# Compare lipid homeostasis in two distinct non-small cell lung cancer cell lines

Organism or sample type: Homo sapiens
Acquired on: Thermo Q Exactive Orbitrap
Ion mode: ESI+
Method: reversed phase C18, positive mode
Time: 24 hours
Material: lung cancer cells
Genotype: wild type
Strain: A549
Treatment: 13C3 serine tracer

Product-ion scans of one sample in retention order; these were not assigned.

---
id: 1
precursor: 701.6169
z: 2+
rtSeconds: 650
mz: [184.0729, 124.9995, 86.0962]
int: [100, 3, 9]

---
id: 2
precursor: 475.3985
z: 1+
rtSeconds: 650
mz: [391.3045, 333.7505, 239.1132, 172.0571, 171.0139, 155.0188, 153.0033, 137.8938, 116.1379, 112.8983, 102.9861, 70.0627]
int: [12, 7, 15, 7, 100, 20, 18, 8, 7, 7, 7, 7]

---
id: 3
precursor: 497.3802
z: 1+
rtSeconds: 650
mz: [497.3791, 485.1573, 478.7727, 413.9279, 332.7932, 264.2888, 183.0240, 94.0532, 82.9941, 50.9566]
int: [100, 33, 31, 31, 24, 28, 24, 24, 22, 21]

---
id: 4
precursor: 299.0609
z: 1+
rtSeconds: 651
mz: [299.0616, 285.0273, 283.0478, 272.7372, 270.3079, 268.9968, 267.0170, 225.0441, 180.0045, 109.1004, 91.0573, 84.9109, 73.0466]
int: [29, 100, 40, 6, 6, 18, 12, 5, 6, 6, 13, 5, 8]

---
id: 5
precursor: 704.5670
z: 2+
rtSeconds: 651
mz: [185.0768, 184.0731, 86.0963]
int: [6, 100, 8]

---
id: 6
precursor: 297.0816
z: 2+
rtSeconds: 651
mz: [299.0609, 283.0298, 281.0501, 266.9985, 91.0572]
int: [100, 20, 10, 4, 3]

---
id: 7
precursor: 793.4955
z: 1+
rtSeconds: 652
mz: [793.4930, 745.1258, 515.2701, 489.2584, 463.2178, 216.9839, 198.9739, 184.0735, 176.9913, 95.0857, 91.9978]
int: [24, 3, 3, 4, 4, 11, 100, 4, 6, 3, 4]

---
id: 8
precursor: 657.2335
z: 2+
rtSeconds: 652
mz: [401.3536, 384.3246, 375.3355, 358.3102, 292.1028, 274.0911, 256.0805, 238.0730, 232.0805, 215.0546, 214.0700, 204.0863, 197.0441, 196.0602, 186.0759, 179.0337, 168.0647, 167.0337, 151.0390, 144.0653, 138.0549, 131.0857, 126.0551, 122.0962, 121.0283, 118.0494, 105.0696, 60.0445]
int: [12, 45, 9, 79, 16, 100, 8, 8, 13, 11, 17, 34, 21, 10, 45, 16, 17, 58, 9, 34, 41, 8, 34, 7, 29, 27, 46, 21]

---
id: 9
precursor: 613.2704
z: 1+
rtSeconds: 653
mz: [590.8493, 344.1291, 324.1631, 195.1404, 109.1011, 95.0852, 85.9052, 85.1010, 83.0853, 81.0695, 71.0855, 65.9007, 57.0699, 55.9543]
int: [49, 40, 43, 42, 53, 89, 31, 85, 36, 47, 100, 35, 85, 30]

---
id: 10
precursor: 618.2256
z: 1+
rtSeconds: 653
mz: [618.2242, 500.0909, 381.0379, 239.9676, 220.2493, 120.0773, 57.9584]
int: [100, 66, 67, 70, 70, 61, 51]

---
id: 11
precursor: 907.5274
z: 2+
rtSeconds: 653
mz: [907.5188, 463.2165, 339.2882, 305.0013, 286.9896, 283.0179, 268.9792]
int: [8, 7, 4, 7, 100, 6, 5]

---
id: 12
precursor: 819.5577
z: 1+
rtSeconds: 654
mz: [819.5539, 779.7913, 680.2581, 652.2243, 537.3040, 534.6395, 375.2078, 262.0664, 184.0736, 106.9451, 91.9987]
int: [100, 12, 10, 10, 83, 11, 9, 9, 12, 8, 15]

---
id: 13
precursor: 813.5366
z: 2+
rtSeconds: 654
mz: [625.5157, 535.8386, 356.6219, 341.3041, 339.2891, 218.3552, 182.6364, 174.4792, 135.1160, 133.1015, 131.0851, 121.1013, 120.9654, 109.1008, 107.0852, 105.0699, 95.0853, 93.0695, 91.0540, 85.1010, 83.0854, 81.0697, 79.0540, 67.0996, 67.0541, 62.7672, 62.7642, 57.0700]
int: [96, 19, 17, 100, 47, 19, 20, 16, 17, 25, 28, 29, 25, 48, 18, 30, 78, 37, 39, 31, 25, 61, 20, 16, 46, 15, 18, 36]

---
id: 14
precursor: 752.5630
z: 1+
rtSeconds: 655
mz: [752.5626, 604.4285, 590.5123, 564.5034, 526.3745, 374.0326, 355.2231, 193.0200, 184.0735, 144.0831, 122.1017, 120.8715, 86.0962, 54.0345]
int: [100, 2, 2, 2, 4, 2, 2, 2, 14, 2, 1, 2, 3, 1]

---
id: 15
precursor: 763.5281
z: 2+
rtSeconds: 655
mz: [578.5209, 577.5157, 575.5020, 341.3020, 265.2519, 239.2372, 219.2110, 217.1615, 184.0731, 155.0108, 149.1324, 135.1165, 123.1160, 121.1011, 111.1169, 109.1009, 97.1010, 95.0853, 93.0697, 86.0957, 85.1010, 83.0853, 81.0698, 71.0856, 69.0697, 67.0542, 57.0700, 55.0542]
int: [28, 41, 19, 5, 4, 5, 4, 3, 100, 3, 5, 7, 5, 8, 4, 15, 14, 21, 4, 3, 12, 12, 17, 16, 15, 11, 20, 5]

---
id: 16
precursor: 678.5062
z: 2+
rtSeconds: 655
mz: [185.0767, 184.0730, 124.9996, 86.0962]
int: [8, 100, 3, 7]

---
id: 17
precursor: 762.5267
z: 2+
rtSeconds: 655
mz: [577.5176, 352.2835, 341.3029, 324.2509, 265.2530, 239.2363, 237.2202, 184.0728, 137.1321, 135.1165, 123.1168, 121.1012, 111.1165, 109.1013, 107.0854, 97.1011, 95.0854, 93.0698, 88.0395, 85.1009, 83.0854, 81.0696, 79.0540, 71.0855, 69.0699, 67.0542, 57.0700, 55.0543]
int: [100, 4, 5, 7, 6, 5, 6, 10, 4, 8, 10, 11, 7, 13, 4, 19, 24, 4, 4, 16, 20, 22, 3, 18, 18, 16, 26, 7]

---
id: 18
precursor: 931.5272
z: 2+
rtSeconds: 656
mz: [931.5275, 485.2055, 305.0002, 286.9896, 268.9780]
int: [10, 4, 5, 100, 6]

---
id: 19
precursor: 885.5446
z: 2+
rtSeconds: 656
mz: [625.5140, 603.5333, 283.0182, 265.0089, 203.0525, 109.1007, 95.0855, 83.0853, 81.0698, 69.0698]
int: [4, 13, 100, 6, 4, 3, 6, 4, 5, 4]

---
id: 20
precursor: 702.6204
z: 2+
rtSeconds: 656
mz: [385.3286, 185.0766, 184.0730, 124.9997, 86.0963]
int: [4, 14, 100, 3, 8]

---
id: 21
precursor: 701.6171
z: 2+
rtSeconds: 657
mz: [384.3253, 184.0731, 124.9997, 86.0962]
int: [6, 100, 4, 8]

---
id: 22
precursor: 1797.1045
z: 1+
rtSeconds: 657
mz: [910.5474, 909.5453, 650.5187, 649.5152, 628.5367, 627.5331, 341.3044, 284.0226, 283.0182, 265.0082, 203.0523]
int: [4, 10, 10, 21, 3, 7, 7, 5, 100, 5, 4]

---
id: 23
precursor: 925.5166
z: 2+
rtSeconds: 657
mz: [845.8565, 653.7166, 477.2256, 360.0290, 359.0267, 356.0688, 355.0713, 343.1945, 341.3038, 316.9938, 300.0618, 299.0615, 298.9899, 286.0106, 285.0085, 262.1718, 228.5020, 223.0644, 190.3136, 165.2555, 121.2017, 97.9614, 95.0852, 92.4356, 91.0570, 81.0693, 73.0466, 69.3951]
int: [12, 11, 21, 22, 22, 22, 21, 99, 39, 25, 14, 25, 100, 11, 24, 10, 10, 13, 10, 11, 12, 9, 17, 9, 30, 12, 15, 10]

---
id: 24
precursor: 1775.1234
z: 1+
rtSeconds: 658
mz: [1655.8665, 1188.6798, 1018.9991, 756.9788, 628.5372, 627.5321, 395.3139, 342.3073, 341.3039, 285.2792, 283.0187, 269.2263, 267.2671, 203.1797, 171.1168, 157.1017, 145.1009, 133.1008, 131.0848]
int: [4, 3, 3, 3, 49, 96, 4, 19, 100, 3, 12, 4, 6, 13, 4, 3, 5, 7, 4]

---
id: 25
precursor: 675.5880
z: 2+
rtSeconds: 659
mz: [289.3223, 271.3117, 259.3119, 184.0732]
int: [8, 100, 10, 6]

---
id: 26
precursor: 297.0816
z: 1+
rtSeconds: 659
mz: [283.0297, 281.0501, 266.9984, 265.0185, 225.0423, 91.0572, 73.0467]
int: [100, 51, 19, 8, 13, 14, 16]

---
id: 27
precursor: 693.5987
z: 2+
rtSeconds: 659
mz: [513.5358, 289.3221, 271.3117, 259.3117, 185.0767, 184.0730]
int: [4, 10, 100, 10, 3, 20]

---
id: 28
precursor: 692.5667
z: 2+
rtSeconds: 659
mz: [270.3054, 186.0775, 185.0764, 184.0730, 124.9993, 86.0962]
int: [18, 7, 11, 100, 4, 8]

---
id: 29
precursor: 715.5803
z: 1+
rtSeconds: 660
mz: [715.5806, 697.9382, 553.5264, 505.7384, 203.0509, 184.0736, 175.0862, 131.0051, 91.9913, 59.0606]
int: [100, 1, 1, 1, 1, 2, 1, 1, 1, 1]

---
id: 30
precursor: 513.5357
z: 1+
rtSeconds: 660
mz: [289.3220, 271.3118, 259.3119]
int: [12, 100, 11]

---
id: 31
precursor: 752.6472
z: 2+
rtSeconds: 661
mz: [569.4543, 271.3112, 184.0729, 146.9816, 86.0963, 60.0557, 59.0605]
int: [9, 4, 26, 17, 9, 100, 5]

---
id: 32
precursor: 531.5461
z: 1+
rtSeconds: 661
mz: [289.3221, 271.3117, 259.3116, 171.0134]
int: [13, 100, 9, 4]

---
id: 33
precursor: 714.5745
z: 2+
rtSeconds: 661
mz: [714.5740, 698.1918, 655.4378, 531.4386, 509.4560, 414.3652, 215.3248, 203.8616, 187.0521, 184.0732, 146.9815, 103.2366, 95.0855, 91.9912, 86.0962, 57.0699, 56.1483, 53.9546]
int: [100, 2, 2, 12, 7, 2, 2, 2, 2, 5, 28, 2, 2, 4, 10, 4, 2, 2]

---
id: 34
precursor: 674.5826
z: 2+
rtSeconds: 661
mz: [288.3157, 270.3055, 258.3055]
int: [8, 100, 10]

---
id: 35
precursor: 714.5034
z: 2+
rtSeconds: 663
mz: [655.4257, 531.4365, 509.4549, 413.2092, 146.9815, 123.1171, 109.1012, 95.0855, 86.0962, 85.1011, 81.0698, 71.0854, 69.0698, 57.0700]
int: [9, 28, 25, 3, 100, 4, 4, 8, 33, 5, 5, 9, 3, 10]

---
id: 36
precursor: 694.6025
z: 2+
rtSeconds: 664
mz: [514.5377, 496.5296, 290.3258, 289.3226, 272.3150, 271.3116, 260.3152, 259.3116, 186.0775, 185.0765, 184.0730, 86.0961]
int: [8, 3, 11, 10, 96, 100, 9, 11, 10, 23, 84, 9]

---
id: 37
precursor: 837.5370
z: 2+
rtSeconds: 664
mz: [747.4880, 652.5371, 651.5318, 649.5151, 341.3028, 211.0079, 207.9979, 184.0733, 146.9815, 135.1167, 133.1011, 131.0855, 120.9660, 119.0853, 113.0312, 109.1010, 105.0701, 97.1012, 95.0853, 93.0698, 91.0542, 85.1011, 83.0852, 81.0698, 79.0542, 71.0854, 69.0698, 67.0542]
int: [4, 7, 17, 15, 9, 100, 4, 7, 5, 4, 5, 6, 33, 5, 8, 4, 6, 4, 14, 5, 9, 6, 4, 9, 7, 6, 4, 9]

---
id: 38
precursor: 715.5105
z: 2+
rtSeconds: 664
mz: [553.5311, 532.4359, 510.4611, 186.9217, 184.0742, 146.9815, 126.4017, 86.0964, 61.0995, 57.0700, 56.5956]
int: [32, 17, 21, 13, 18, 100, 13, 32, 14, 15, 10]

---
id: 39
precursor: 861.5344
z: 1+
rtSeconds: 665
mz: [703.4800, 673.5109, 651.5295, 355.1446, 244.8700, 211.0078, 210.0061, 120.9660, 117.0698, 113.0311, 71.0853]
int: [4, 17, 9, 4, 4, 100, 4, 34, 5, 11, 6]

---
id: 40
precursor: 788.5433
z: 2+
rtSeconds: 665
mz: [603.5331, 600.5005, 578.5246, 352.2829, 341.3034, 339.2881, 265.2523, 211.0078, 184.0733, 135.1164, 123.1165, 121.1011, 120.9658, 113.0311, 111.1166, 109.1011, 107.0854, 97.1008, 95.0854, 93.0696, 85.1011, 83.0855, 81.0697, 71.0854, 69.0698, 67.0542, 57.0700, 55.0544]
int: [100, 8, 15, 7, 6, 8, 9, 89, 11, 12, 11, 13, 31, 8, 9, 21, 8, 17, 39, 10, 10, 16, 25, 17, 21, 22, 16, 8]

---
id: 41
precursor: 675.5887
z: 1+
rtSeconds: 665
mz: [289.3228, 271.3117, 259.3120, 184.0732]
int: [10, 100, 10, 3]

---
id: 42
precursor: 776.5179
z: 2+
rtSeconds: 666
mz: [717.4423, 593.4532, 591.5443, 571.4681, 489.2363, 298.3655, 285.2412, 184.0730, 146.9815, 136.8624, 133.1004, 131.0849, 119.0854, 105.0697, 97.1011, 95.0852, 93.0699, 91.0538, 86.0962, 85.1011, 81.0697, 74.0961, 71.0853, 71.0730, 69.0697, 67.0542, 63.4478, 57.0700]
int: [11, 100, 6, 12, 7, 4, 10, 14, 94, 3, 4, 5, 4, 4, 4, 14, 4, 4, 47, 6, 8, 3, 6, 5, 3, 5, 3, 9]

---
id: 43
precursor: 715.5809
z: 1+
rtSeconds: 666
mz: [715.5806, 532.4397, 510.4596, 405.9610, 339.9514, 184.0734, 146.9815, 86.0962, 54.9134]
int: [100, 4, 2, 1, 1, 20, 9, 3, 1]

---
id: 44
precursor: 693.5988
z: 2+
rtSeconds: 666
mz: [289.3217, 271.3118, 259.3115, 185.0768, 184.0731, 124.9996, 86.0962]
int: [5, 51, 6, 14, 100, 3, 8]

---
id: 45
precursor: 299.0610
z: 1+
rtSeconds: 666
mz: [299.0617, 285.0269, 283.0490, 268.9966, 247.7337, 227.0394, 163.1868, 126.1065, 121.0805, 108.9363, 91.0574, 79.9809, 78.0358, 73.0467, 69.0700]
int: [26, 100, 56, 19, 5, 11, 6, 6, 5, 5, 13, 6, 5, 6, 5]

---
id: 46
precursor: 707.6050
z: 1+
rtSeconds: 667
mz: [707.6039, 699.2499, 696.5312, 418.9458, 186.0780, 185.0755, 184.0730, 86.0963, 68.0748]
int: [100, 1, 1, 1, 3, 3, 13, 1, 1]

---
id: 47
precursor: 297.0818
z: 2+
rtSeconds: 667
mz: [299.0610, 283.0299, 281.0501, 266.9984, 91.0572]
int: [100, 20, 10, 4, 3]

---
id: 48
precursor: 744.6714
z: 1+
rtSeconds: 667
mz: [184.0732, 60.0557, 59.0605]
int: [4, 100, 8]

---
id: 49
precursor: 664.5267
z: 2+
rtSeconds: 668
mz: [184.0731, 86.0963]
int: [100, 7]

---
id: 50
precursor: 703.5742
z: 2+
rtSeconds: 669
mz: [184.0731, 124.9995, 86.0962]
int: [100, 3, 7]

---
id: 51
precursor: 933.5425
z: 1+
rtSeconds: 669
mz: [933.5417, 487.2183, 465.2320, 305.0003, 286.9895, 268.9789]
int: [12, 5, 3, 5, 100, 5]
